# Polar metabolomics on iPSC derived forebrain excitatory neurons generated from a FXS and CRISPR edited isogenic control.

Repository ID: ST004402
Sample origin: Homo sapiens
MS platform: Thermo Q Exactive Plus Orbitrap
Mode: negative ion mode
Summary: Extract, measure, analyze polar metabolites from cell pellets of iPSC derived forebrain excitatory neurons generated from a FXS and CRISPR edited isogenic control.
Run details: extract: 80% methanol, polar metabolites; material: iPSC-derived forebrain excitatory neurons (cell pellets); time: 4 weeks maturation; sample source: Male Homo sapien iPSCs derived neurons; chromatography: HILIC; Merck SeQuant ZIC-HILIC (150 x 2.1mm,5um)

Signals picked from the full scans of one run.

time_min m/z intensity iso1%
9.27 132.867 3.5e4 -
9.27 139.014 3.1e4 -
9.29 210.028 9.5e4 -
9.29 93.045 5.0e4 -
9.29 122.975 4.9e4 -
9.29 167.107 3.5e4 -
9.29 170.081 3.3e4 -
9.29 115.014 3.2e4 -
9.29 136.948 3.2e4 -
9.29 139.006 3.2e4 -
9.32 112.050 1.2e5 -
9.32 221.154 6.5e4 -
9.32 180.077 5.0e4 -
9.32 211.097 3.8e4 -
9.32 187.073 3.7e4 -
9.32 110.071 3.6e4 -
9.32 123.030 3.1e4 -
9.32 628.057 3.6e4 25
9.34 116.927 1.4e5 -
9.34 194.905 7.7e4 -
9.34 168.990 5.9e4 -
9.34 115.029 5.3e4 -
9.34 201.089 4.6e4 -
9.34 176.046 3.3e4 -
9.37 154.946 1.9e5 -
9.37 156.942 8.3e4 -
9.37 104.024 4.9e4 -
9.37 111.008 4.8e4 -
9.37 153.030 3.6e4 -
9.37 613.141 3.6e4 -
9.37 84.019 3.4e4 -
9.37 262.908 3.2e4 -
9.39 162.959 9.4e4 -
9.39 191.019 9.2e4 -
9.39 167.057 4.8e4 -
9.39 140.965 4.3e4 -
9.39 148.961 4.1e4 -
9.39 174.954 4.1e4 -
9.39 188.954 3.8e4 -
9.39 176.044 3.8e4 -
9.39 78.966 3.8e4 -
9.39 220.101 3.7e4 -
9.39 232.925 3.5e4 -
9.39 146.965 3.2e4 -
9.42 87.007 1.4e5 -
9.42 180.957 7.2e4 -
9.42 173.957 4.9e4 -
9.42 228.932 4.8e4 -
9.42 240.871 3.5e4 -
9.44 222.915 4.8e4 -
9.44 122.966 3.6e4 -
9.46 74.992 1.3e5 -
9.46 107.037 6.1e4 -
9.46 79.029 4.4e4 -
9.46 215.057 3.3e4 -
9.46 206.068 3.3e4 -
9.46 231.088 3.2e4 -
9.51 71.012 9.2e4 -
9.51 278.013 8.7e4 4
9.51 193.025 6.9e4 -
9.51 180.077 3.8e4 -
9.52 235.962 3.6e4 -
9.54 409.060 1.3e5 12
9.54 201.986 6.5e4 -
9.54 143.035 5.0e4 -
9.54 219.984 4.1e4 -
9.54 519.039 3.8e4 -
9.54 275.125 3.4e4 -
9.54 207.088 3.2e4 -
9.54 323.078 3.2e4 -
9.56 356.037 1.7e5 9
9.56 229.084 8.6e4 -
9.56 145.013 8.0e4 -
9.56 161.993 7.0e4 -
9.56 158.054 4.9e4 -
9.56 295.967 4.8e4 -
9.56 233.078 4.3e4 -
9.56 149.082 4.0e4 -
9.56 144.019 4.0e4 -
9.56 374.987 3.9e4 -
9.56 180.004 3.7e4 -
9.56 115.050 3.7e4 -
9.56 158.126 3.6e4 -
9.56 220.084 3.5e4 -
9.56 140.071 3.2e4 -
9.57 297.009 3.8e4 -
9.59 217.989 9.6e4 -
9.59 103.998 6.4e4 -
9.59 466.015 5.4e4 -
9.59 444.033 8.3e4 -
9.61 85.028 2.1e5 -
9.61 72.992 1.6e5 -
9.61 163.024 1.6e5 -
9.61 157.013 1.2e5 -
9.61 95.013 5.8e4 -
9.61 340.998 4.6e4 -
9.61 351.100 4.3e4 -
9.61 334.055 3.9e4 -
9.63 259.971 2.2e5 -
9.63 400.990 8.6e4 -
9.63 297.956 5.1e4 -
9.63 312.995 4.2e4 -
9.63 306.077 3.7e4 -
9.63 379.930 3.6e4 -
9.63 422.972 3.4e4 -
9.64 394.068 1.6e5 -
9.64 314.958 9.6e4 -
9.64 411.024 5.9e4 14
9.66 229.012 1.2e5 -
9.66 259.013 8.7e4 -
9.66 261.029 8.2e4 -
9.66 194.996 4.5e4 -
9.66 357.948 8.7e4 -
9.68 96.959 1.3e5 -
9.68 421.066 1.1e5 15
9.68 298.998 9.1e4 -
9.68 335.966 6.0e4 -
9.68 167.001 4.5e4 -
9.68 163.039 3.8e4 -
9.68 455.912 3.5e4 16
9.71 75.007 2.4e5 -
9.71 219.978 9.0e4 -
9.71 136.961 4.4e4 -
9.71 694.921 3.1e4 -
9.73 96.964 1.8e5 -
9.73 457.889 6.8e4 -
9.73 426.023 5.6e4 -
9.73 433.943 4.9e4 -
9.73 672.939 3.9e4 -
9.74 531.920 5.1e4 -
9.76 357.000 6.2e4 -
9.76 76.003 6.2e4 -
9.78 142.050 2.2e5 -
9.78 117.020 1.1e5 -
9.78 194.936 8.5e4 -
9.78 176.926 7.6e4 -
9.78 94.037 4.2e4 -
9.78 416.851 3.8e4 -
9.78 123.030 3.5e4 -
9.78 137.046 3.4e4 -
9.78 241.002 3.1e4 -
9.80 182.996 1.2e5 -
9.80 488.878 1.2e5 -
9.80 71.012 1.0e5 -
9.80 118.950 9.7e4 -
9.80 170.046 8.2e4 -
9.80 135.970 5.7e4 -
9.80 108.044 5.1e4 -
9.80 294.928 5.0e4 -
9.80 227.068 4.6e4 -
9.80 189.003 4.2e4 -
9.80 102.018 3.3e4 -
9.80 235.074 3.2e4 -
9.80 95.060 3.2e4 -
9.83 96.999 1.0e5 -
9.83 316.869 8.2e4 -
9.83 168.990 6.7e4 -
9.83 221.060 3.6e4 -
9.83 138.970 3.4e4 -
9.83 610.800 8.5e4 -
9.85 317.058 5.9e4 10
9.85 398.886 3.9e4 -
9.88 96.938 9.7e4 -
9.88 125.023 6.8e4 -
9.88 99.007 5.8e4 -
9.88 116.006 4.2e4 -
9.88 277.033 3.9e4 -
9.88 586.855 3.9e4 -
9.88 121.059 3.8e4 -
9.88 90.932 3.5e4 -
9.90 132.019 6.9e4 -
9.90 225.061 6.8e4 -
9.90 96.973 6.7e4 -
9.90 143.035 5.1e4 -
9.90 132.039 4.2e4 -
9.90 118.003 4.2e4 -
9.90 147.055 4.0e4 -
9.90 149.035 3.3e4 -
9.92 445.053 1.6e5 -
9.92 412.870 1.5e5 -
9.92 137.939 1.3e5 -
9.92 308.058 5.9e4 -
9.92 187.073 3.4e4 -
9.92 165.040 3.1e4 -
9.95 311.169 1.8e5 -
9.95 436.828 1.0e5 5
9.95 158.035 9.1e4 -
9.95 185.046 6.0e4 -
9.95 119.043 4.1e4 -
9.95 115.029 4.1e4 -
9.95 513.823 3.4e4 -
9.95 160.070 3.4e4 -
9.97 412.883 1.9e5 -
9.97 182.046 5.9e4 -
9.97 153.030 4.5e4 -
9.97 510.861 4.3e4 -
9.97 180.033 4.3e4 -
9.97 326.188 4.1e4 -
9.97 213.186 3.5e4 -
9.97 115.050 3.3e4 -
